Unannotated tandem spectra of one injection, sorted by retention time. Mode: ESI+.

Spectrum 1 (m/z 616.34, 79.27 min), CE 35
MZ	Abund %
598.13	100
532.24	75
580.16	55
562.12	10
514.29	6
537.00	3
453.98	2

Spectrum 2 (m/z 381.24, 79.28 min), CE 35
MZ	Abund %
363.25	100
323.16	5
293.25	4
345.15	3
364.27	3
308.69	3
335.20	3
321.14	3
209.11	3
291.15	2
307.27	2
294.98	2

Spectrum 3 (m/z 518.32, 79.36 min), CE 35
MZ	Abund %
500.33	100
184.04	32

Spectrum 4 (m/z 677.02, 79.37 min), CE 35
MZ	Abund %
515.30	100
658.98	13
421.05	10
347.21	8
641.14	8
365.21	5
563.40	5
361.17	5
505.49	4
411.20	4
626.12	4
619.18	4
409.87	4
479.26	4
565.04	4
599.60	4
593.30	3
668.68	3
385.19	3
657.95	3
297.11	3
453.31	3
487.12	3
638.18	3
287.15	3
388.39	3
519.25	3
381.16	2

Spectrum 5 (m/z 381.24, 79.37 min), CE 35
MZ	Abund %
363.24	100
371.91	4
364.15	3
339.92	3
353.26	3
307.16	3
335.21	2
321.27	2
323.31	2
308.24	2
153.04	2

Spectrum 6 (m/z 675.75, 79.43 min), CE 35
MZ	Abund %
657.46	100
658.52	55
276.02	28
513.23	23
629.89	23
639.84	22
653.13	22
500.72	21
548.97	19
425.27	18
615.29	15
296.65	14
555.11	12
423.40	12
609.50	11
531.25	11
309.27	11
628.90	11
362.82	11
639.09	10
582.41	10
638.43	10
525.56	10
529.54	9
383.36	9
281.15	8
469.58	8
377.15	7

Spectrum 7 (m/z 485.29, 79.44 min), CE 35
MZ	Abund %
467.08	100
449.25	40
411.07	21
353.11	21
457.31	15
222.96	14
329.12	14
325.32	13
439.42	13
407.25	12
381.33	11
335.30	10
427.20	9
400.20	9
436.68	8
193.33	8
195.07	8
444.06	7
203.96	7
428.53	7
393.30	7
321.30	7
269.25	6
200.28	6
191.08	5
297.04	5
209.00	5
370.52	5

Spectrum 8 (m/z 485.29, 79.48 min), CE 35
MZ	Abund %
467.19	100
427.25	32
443.92	28
430.58	28
449.36	23
407.02	21
331.16	20
210.93	16
458.20	15
369.13	14
249.88	14
395.33	13
424.98	13
442.74	12
280.87	12
355.32	12
263.60	11
366.42	11
465.30	11
352.90	10
341.51	10
436.59	9
439.29	9
441.55	8
176.86	8
335.20	8
429.37	6
239.14	6

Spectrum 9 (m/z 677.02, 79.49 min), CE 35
MZ	Abund %
515.42	100
659.27	21
452.85	20
641.04	17
420.99	14
489.72	12
676.80	11
455.12	11
617.24	10
382.21	10
611.80	10
587.57	9
433.59	9
436.79	9
357.13	9
269.21	8
630.01	8
535.26	8
505.39	7
513.07	7
511.07	7
658.60	7
565.60	5
577.23	5
613.14	5
622.83	4
325.24	4
660.08	4

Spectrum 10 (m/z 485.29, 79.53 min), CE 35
MZ	Abund %
466.77	100
467.43	97
454.19	38
238.87	37
440.96	32
235.31	28
443.61	28
457.45	21
421.51	21
353.22	19
337.34	19
417.34	19
468.69	17
280.08	17
365.34	16
389.11	16
248.90	16
425.46	16
321.11	13
355.12	13
292.66	13
423.24	13
197.28	12
225.20	11
439.44	11
427.27	10
364.22	10
436.14	8

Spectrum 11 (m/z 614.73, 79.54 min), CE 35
MZ	Abund %
537.02	100
569.19	82
597.36	78
582.22	64
442.76	64
469.26	55
480.23	54
543.08	49
565.29	48
307.26	45
595.41	45
393.47	43
194.90	43
201.00	40
512.95	36
579.50	34
482.40	33
547.13	32
349.40	30
509.05	28
409.64	27
554.69	27
474.39	25
197.22	23
439.40	23
523.62	23
380.21	23
477.26	22

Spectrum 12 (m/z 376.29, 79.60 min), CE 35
MZ	Abund %
341.06	100
358.47	90
359.24	58
316.33	14
305.39	11
341.80	10
344.92	9
269.41	9
270.39	9
155.23	8
332.60	8
225.30	8
327.27	8
264.33	7
124.98	7
195.05	7
153.14	6
166.96	6
228.27	5
313.37	5
223.30	5
235.14	5
361.22	5
123.00	5
362.45	5
299.09	5
328.84	5
289.29	5

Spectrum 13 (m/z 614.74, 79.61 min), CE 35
MZ	Abund %
582.16	100
597.45	52
596.83	42
578.93	37
307.09	37
425.22	33
232.94	30
510.12	27
414.45	27
416.07	26
434.96	25
191.11	24
295.21	23
411.15	22
550.00	21
438.38	20
515.52	19
565.08	18
399.15	17
334.25	17
369.21	17
183.09	17
553.07	16
468.00	16
480.33	16
356.01	16
426.39	15
547.28	15

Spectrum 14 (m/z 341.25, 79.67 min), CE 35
MZ	Abund %
325.21	100
307.25	4

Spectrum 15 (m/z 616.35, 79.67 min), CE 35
MZ	Abund %
598.17	100
532.28	76
580.22	39
562.26	11
514.25	8

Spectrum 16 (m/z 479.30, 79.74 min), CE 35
MZ	Abund %
461.17	100
338.25	79
460.33	70
337.27	59
263.17	5
418.16	4
417.21	4
264.21	4
307.36	3

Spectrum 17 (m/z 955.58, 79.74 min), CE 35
MZ	Abund %
478.28	100
460.39	18
337.28	18
635.86	8
897.37	6
885.51	5
619.21	4
919.01	3
643.88	3
923.66	2

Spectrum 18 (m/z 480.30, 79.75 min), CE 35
MZ	Abund %
462.13	100
339.30	47
338.47	16
337.35	14
460.28	4
419.35	3

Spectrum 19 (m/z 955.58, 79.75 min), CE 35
MZ	Abund %
478.24	100
479.27	78
338.23	56
461.13	23
913.27	13
631.49	12
417.98	8
598.19	8
680.51	8
776.68	7
858.72	5
353.29	5
460.29	3

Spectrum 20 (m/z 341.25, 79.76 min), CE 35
MZ	Abund %
325.24	100
307.21	4

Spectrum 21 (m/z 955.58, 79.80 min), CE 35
MZ	Abund %
478.24	100
337.30	15
460.20	12
691.31	2
839.27	2

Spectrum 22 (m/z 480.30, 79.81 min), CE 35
MZ	Abund %
462.19	100
339.26	55
338.28	26
461.24	21
337.23	19
460.16	5
419.12	4
264.29	2
263.25	2

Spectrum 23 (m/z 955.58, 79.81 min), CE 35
MZ	Abund %
478.19	100
479.18	53
337.37	19
460.12	13
938.01	9
461.29	5
895.51	5
338.20	4
719.59	3

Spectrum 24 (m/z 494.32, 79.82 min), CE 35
MZ	Abund %
476.31	100
184.07	33

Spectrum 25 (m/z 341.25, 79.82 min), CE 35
MZ	Abund %
325.22	100
307.23	3

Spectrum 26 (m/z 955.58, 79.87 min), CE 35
MZ	Abund %
478.26	100
337.17	12
460.14	9
936.89	4

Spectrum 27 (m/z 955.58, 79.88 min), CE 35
MZ	Abund %
478.30	100
479.33	30
460.31	19
461.16	10
650.59	6
336.97	5
660.30	5
633.29	3
521.18	3
894.47	3
795.57	3
938.56	3
338.38	2
662.72	2

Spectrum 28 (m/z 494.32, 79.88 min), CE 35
MZ	Abund %
476.27	100
183.96	36

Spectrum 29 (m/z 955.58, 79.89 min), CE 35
MZ	Abund %
479.25	100
480.02	67
478.20	62
339.34	21
338.21	16
902.11	15
911.44	15
789.53	13
337.43	12
821.95	11
727.22	9
939.16	9
934.87	8
713.11	7
462.46	6
425.45	6

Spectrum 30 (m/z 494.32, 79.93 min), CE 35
MZ	Abund %
476.28	100
183.99	40

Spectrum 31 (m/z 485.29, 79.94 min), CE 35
MZ	Abund %
467.45	100
466.71	97
449.19	48
411.29	27
425.40	25
279.23	22
313.18	20
297.19	20
213.28	17
325.47	16
295.34	13
337.31	12
437.36	11
424.06	11
395.12	11
457.21	11
439.44	10
453.25	10
365.37	10
361.14	10
177.27	9
180.99	8
223.08	8
363.66	7
295.98	7
383.32	6
311.14	6
215.02	5

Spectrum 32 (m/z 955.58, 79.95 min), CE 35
MZ	Abund %
480.19	100
479.08	87
478.13	52
419.41	39
939.09	32
454.85	30
579.15	23
715.59	22
911.38	19
425.25	18
623.00	13
793.42	11
568.12	10
921.34	7
652.13	6

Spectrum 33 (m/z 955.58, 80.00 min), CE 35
MZ	Abund %
480.08	100
479.28	71
478.55	59
675.59	45
425.20	35
462.40	33
738.29	19
339.29	15
691.26	13
627.07	11
338.40	11
369.21	8
460.42	7

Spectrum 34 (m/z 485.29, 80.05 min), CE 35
MZ	Abund %
467.21	100
449.24	40
466.59	36
420.29	18
252.87	11
438.86	11
211.40	10
407.33	10
425.36	8
369.08	8
359.08	8
249.04	8
443.55	8
414.62	7
365.33	7
454.53	6
313.31	6
379.23	6
338.72	6
373.51	6
293.33	5
436.51	5
465.03	5
397.15	4
183.04	4
187.15	4
198.09	4
279.08	4

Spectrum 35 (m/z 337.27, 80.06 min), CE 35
MZ	Abund %
319.24	100
120.91	54
135.03	48
177.05	33
163.08	32
106.98	32
147.06	31
108.99	27
263.18	27
175.17	27
160.98	26
245.26	24
118.99	23
189.03	21
133.00	21
104.87	21
148.93	21
145.01	21
170.99	20
249.19	20
130.98	19
159.02	18
122.96	16
185.11	16
277.24	16
301.34	15
261.19	15
137.03	15

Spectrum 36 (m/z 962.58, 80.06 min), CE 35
MZ	Abund %
754.61	100
915.93	63
905.86	38
659.04	36
523.40	26
864.75	24
652.07	24
944.70	21
943.17	16

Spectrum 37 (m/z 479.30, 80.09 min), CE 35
MZ	Abund %
461.16	100
460.18	80
338.27	76
337.24	75
417.08	5
418.14	5
264.24	4
263.21	3
380.33	2

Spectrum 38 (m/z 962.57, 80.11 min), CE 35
MZ	Abund %
847.36	100
606.98	65
626.39	61
408.25	45

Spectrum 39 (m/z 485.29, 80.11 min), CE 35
MZ	Abund %
468.74	100
440.39	68
370.49	56
352.34	50
366.48	48
455.30	46
437.35	39
323.24	34
409.28	34
237.14	33
184.35	33
239.16	30
449.92	29
433.65	28
354.12	28
341.06	27
469.46	26
441.51	25
333.33	25
444.93	23
393.35	21
450.60	21
195.07	21
410.95	20
404.53	19
178.82	18
354.97	18
304.51	17

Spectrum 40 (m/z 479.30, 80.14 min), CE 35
MZ	Abund %
461.16	100
460.21	78
338.31	75
337.31	72
417.21	4
264.29	4
418.23	4
263.18	4

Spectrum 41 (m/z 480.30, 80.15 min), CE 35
MZ	Abund %
462.24	100
339.32	70
338.32	25
461.37	21
337.37	18
460.17	5
265.28	4
419.01	4
264.28	3

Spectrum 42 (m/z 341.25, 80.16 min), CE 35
MZ	Abund %
325.22	100
307.25	4

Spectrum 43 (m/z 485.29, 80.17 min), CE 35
MZ	Abund %
467.94	100
444.75	40
469.29	37
341.13	27
195.08	23
369.77	21
437.01	17
476.67	17
355.38	15
270.83	14
455.35	12
442.79	12
344.23	11
468.68	11
392.31	11
416.96	11
430.92	10
324.09	9
164.17	9
314.40	9
378.36	9
442.07	8
335.39	8
295.38	7
440.99	7
397.22	6
450.20	6
290.06	5

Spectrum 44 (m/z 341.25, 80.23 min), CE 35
MZ	Abund %
325.21	100
307.11	3

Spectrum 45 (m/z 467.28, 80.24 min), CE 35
MZ	Abund %
449.25	100
347.22	63
457.89	44
439.27	21
411.36	21
397.17	21
263.27	19
329.27	18
249.10	18
237.07	16
310.92	16
154.91	13
437.37	13
350.33	10
425.25	10
251.36	10
295.32	9
352.92	9
413.31	9
181.14	9
403.25	8
378.74	8
297.22	8
385.30	8
309.34	7
372.98	6
326.42	6
431.22	6

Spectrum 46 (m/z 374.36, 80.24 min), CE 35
MZ	Abund %
326.30	100
356.36	55
338.41	6
122.00	6
312.17	4
117.95	2
357.25	2
294.32	2

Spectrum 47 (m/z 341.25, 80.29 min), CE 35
MZ	Abund %
325.23	100
307.33	3

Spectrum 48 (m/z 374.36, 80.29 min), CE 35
MZ	Abund %
326.35	100
356.37	51
338.32	6
121.97	5
312.40	3

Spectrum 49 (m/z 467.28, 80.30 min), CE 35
MZ	Abund %
449.25	100
409.23	47
379.36	36
346.53	25
219.01	25
327.38	24
407.40	22
309.36	21
431.54	18
294.44	17
266.93	15
409.94	14
414.44	14
151.28	14
251.21	13
435.50	13
351.20	13
260.94	12
386.02	12
417.26	12
365.36	12
295.24	11
321.08	11
352.75	10
426.54	10
440.50	10
273.07	8
297.15	8

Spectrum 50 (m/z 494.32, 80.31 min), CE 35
MZ	Abund %
476.28	100
183.99	39

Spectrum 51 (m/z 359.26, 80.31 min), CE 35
MZ	Abund %
341.15	100
251.22	13
265.38	5
296.40	4
323.31	3
247.13	3
317.79	2
350.03	2
243.25	2

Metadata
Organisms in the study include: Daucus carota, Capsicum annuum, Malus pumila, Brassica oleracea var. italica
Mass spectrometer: LTQ-FT (Thermo Fisher Scientific)
Sample: tissue: fruit; isolate: KDRI2022_SE62_KP014; organism: Cucurbita maxima
Study: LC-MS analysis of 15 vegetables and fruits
